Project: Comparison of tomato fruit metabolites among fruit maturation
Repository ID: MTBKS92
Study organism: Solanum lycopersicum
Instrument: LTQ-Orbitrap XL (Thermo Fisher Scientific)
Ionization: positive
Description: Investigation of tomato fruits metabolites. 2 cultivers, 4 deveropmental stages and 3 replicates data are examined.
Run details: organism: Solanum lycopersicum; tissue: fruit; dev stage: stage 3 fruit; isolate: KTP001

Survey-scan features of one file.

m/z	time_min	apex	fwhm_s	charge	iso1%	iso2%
199.317	27.92	6.4e4	14	-	-	-
578.307	28.01	4.7e4	26	-	-	-
199.314	28.07	6.6e4	41	-	-	-
235.176	28.07	4.3e4	19	-	-	-
578.347	28.07	3.7e4	25	-	-	-
327.108	28.10	4.6e4	22	-	-	-
578.177	28.16	3.5e4	14	-	-	-
348.238	28.16	3.3e4	92	-	-	-
257.222	28.19	4.0e4	13	-	-	-
235.174	28.22	4.7e4	27	-	-	-
327.098	28.22	4.6e4	16	-	-	-
167.013	28.25	7.1e4	425	-	-	-
578.218	28.37	3.4e4	9	-	-	-
578.036	28.40	3.5e4	20	-	-	-
303.086	28.40	3.5e4	15	-	-	-
214.180	28.49	1.1e5	29	-	-	-
199.316	28.49	5.9e4	36	-	-	-
578.004	28.49	4.1e4	15	-	-	-
1118.723	28.49	3.9e4	18	-	-	-
420.259	28.49	3.7e4	92	-	-	-
408.259	28.52	3.5e4	145	-	-	-
235.184	28.55	8.7e4	36	-	-	-
235.176	28.55	7.0e4	16	-	-	-
318.191	28.58	5.9e4	92	-	-	-
199.318	28.58	4.0e4	9	-	-	-
352.233	28.61	4.3e4	93	-	-	-
327.077	28.64	3.6e4	5	-	-	-
235.186	28.67	4.6e4	47	-	-	-
392.264	28.67	3.6e4	33	-	-	-
327.087	28.77	6.5e4	13	-	-	-
577.925	28.77	3.5e4	26	-	-	-
182.985	28.80	8.7e4	408	-	-	-
199.310	28.80	7.3e4	11	-	-	-
577.932	28.80	3.2e4	27	-	-	-
172.153	28.83	5.4e4	31	-	-	-
199.307	28.83	3.2e4	9	-	-	-
332.207	28.89	5.3e4	215	-	-	-
327.063	28.92	4.1e4	9	-	-	-
199.312	28.98	6.6e4	27	-	-	-
327.074	29.04	6.0e4	11	-	-	-
577.917	29.04	4.0e4	9	-	-	-
577.975	29.07	3.4e4	13	-	-	-
235.175	29.10	5.1e4	20	-	-	-
246.152	29.13	3.4e4	15	-	-	-
578.235	29.19	3.8e4	13	-	-	-
578.275	29.19	3.6e4	18	-	-	-
578.247	29.22	3.3e4	11	-	-	-
578.301	29.25	3.6e4	11	-	-	-
327.086	29.34	4.6e4	20	-	-	-
436.342	29.43	4.7e4	153	-	-	-
229.143	29.46	4.4e4	71	-	-	-
257.138	29.46	4.3e4	54	-	-	-
578.030	29.52	3.4e4	9	-	-	-
364.233	29.55	4.8e4	217	-	-	-
327.111	29.58	4.0e4	34	-	-	-
578.118	29.58	3.4e4	40	-	-	-
244.191	29.61	3.2e5	15	1	13	-
226.180	29.61	2.6e5	13	1	17	-
327.106	29.73	5.1e4	33	-	-	-
239.164	29.73	3.4e4	16	-	-	-
235.175	29.76	5.8e4	9	-	-	-
199.314	29.79	5.5e4	9	-	-	-
578.066	29.79	3.6e4	35	-	-	-
235.176	29.82	6.0e4	33	-	-	-
327.101	29.88	5.5e4	33	-	-	-
577.981	29.97	3.6e4	9	3	70	-
199.312	30.12	5.7e4	7	-	-	-
577.834	30.19	3.8e4	33	-	-	-
294.264	30.22	2.0e5	24	1	14	-
266.233	30.22	1.0e5	22	1	16	-
235.175	30.22	5.5e4	42	-	-	-
327.077	30.22	4.6e4	9	-	-	-
578.001	30.22	3.4e4	22	-	-	-
235.184	30.25	6.3e4	15	-	-	-
327.093	30.25	5.9e4	15	-	-	-
115.112	30.25	4.3e4	24	-	-	-
577.921	30.25	3.4e4	51	-	-	-
173.154	30.31	9.4e4	29	-	-	-
577.717	30.31	3.3e4	18	-	-	-
577.907	30.34	5.0e4	9	-	-	-
390.249	30.37	3.7e4	120	-	-	-
577.772	30.43	3.5e4	15	-	-	-
199.307	30.49	7.0e4	49	-	-	-
578.117	30.52	3.7e4	13	-	-	-
577.948	30.58	3.8e4	13	-	-	-
327.095	30.61	5.4e4	25	-	-	-
577.781	30.64	4.1e4	18	-	-	-
235.184	30.67	8.2e4	25	1	15	-
199.306	30.67	5.5e4	14	-	-	-
223.064	30.67	3.5e4	16	-	-	-
578.020	30.70	3.4e4	13	-	-	-
577.795	30.73	4.4e4	7	-	-	-
577.746	30.73	4.3e4	7	-	-	-
645.292	30.76	5.9e4	13	-	-	-
327.098	30.79	5.6e4	20	-	-	-
474.158	30.79	3.6e4	11	-	-	-
327.103	30.82	4.6e4	7	-	-	-
578.126	30.82	4.3e4	18	-	-	-
578.312	30.85	3.3e4	9	-	-	-
578.201	30.97	5.1e4	27	-	-	-
